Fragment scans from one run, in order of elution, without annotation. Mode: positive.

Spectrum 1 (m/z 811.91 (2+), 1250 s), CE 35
666.34 (108), 680.21 (347), 681.00 (203), 722.81 (74), 736.99 (999), 737.94 (120), 788.37 (120), 788.99 (80), 1066.56 (71), 1165.63 (146)

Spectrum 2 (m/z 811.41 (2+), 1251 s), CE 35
666.10 (117), 679.86 (238), 680.52 (342), 722.65 (122), 736.60 (999), 737.53 (180), 788.08 (200), 1065.54 (82), 1164.54 (158), 1165.62 (96)

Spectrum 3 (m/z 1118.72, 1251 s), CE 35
493.73 (95), 500.35 (244), 902.48 (245), 946.32 (390), 1060.27 (374), 1100.40 (999)

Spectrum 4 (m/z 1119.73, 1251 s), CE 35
528.92 (189), 750.75 (190), 812.05 (686), 820.11 (206), 934.85 (643), 1021.12 (999), 1028.13 (272), 1073.56 (335), 1091.63 (180), 1094.51 (743)

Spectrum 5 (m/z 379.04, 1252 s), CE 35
310.01 (289), 310.97 (999)

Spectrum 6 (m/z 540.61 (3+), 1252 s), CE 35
232.17 (429), 312.18 (339), 399.34 (359), 406.21 (611), 451.89 (330), 523.29 (448), 524.67 (665), 639.83 (759), 665.90 (566), 736.78 (999)

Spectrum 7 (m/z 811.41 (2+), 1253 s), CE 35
666.04 (95), 680.17 (557), 681.07 (87), 722.65 (136), 736.64 (999), 737.42 (185), 788.18 (178), 793.42 (95), 1164.58 (165), 1165.60 (128)

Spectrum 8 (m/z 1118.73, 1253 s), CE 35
459.26 (278), 499.60 (687), 668.44 (55), 884.20 (171), 960.75 (299), 990.45 (491), 1056.59 (999)

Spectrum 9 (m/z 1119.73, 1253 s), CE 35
682.36 (751), 738.84 (291), 956.95 (198), 963.75 (137), 1065.24 (419), 1067.30 (999), 1076.40 (140), 1083.13 (816), 1119.45 (166)

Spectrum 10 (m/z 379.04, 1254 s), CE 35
309.97 (328), 310.96 (999)

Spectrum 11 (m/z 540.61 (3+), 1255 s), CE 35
363.01 (410), 377.51 (280), 424.47 (461), 484.17 (485), 498.38 (330), 523.15 (832), 569.22 (286), 736.75 (999), 740.06 (286), 825.69 (298)

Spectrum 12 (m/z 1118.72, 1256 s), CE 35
419.91 (350), 585.59 (492), 775.99 (668), 786.78 (999), 876.16 (918), 937.65 (256), 956.51 (648), 1026.43 (279), 1096.10 (706), 1101.13 (391)

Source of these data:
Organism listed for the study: Brassica oleracea var. capitata
Mass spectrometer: LTQ-FT (Thermo Fisher Scientific)
This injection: organism: Brassica oleracea var. capitata; cultivar: YR Seisyun; tissue: leaf
Title: Effect of compost for cabbage metabolites
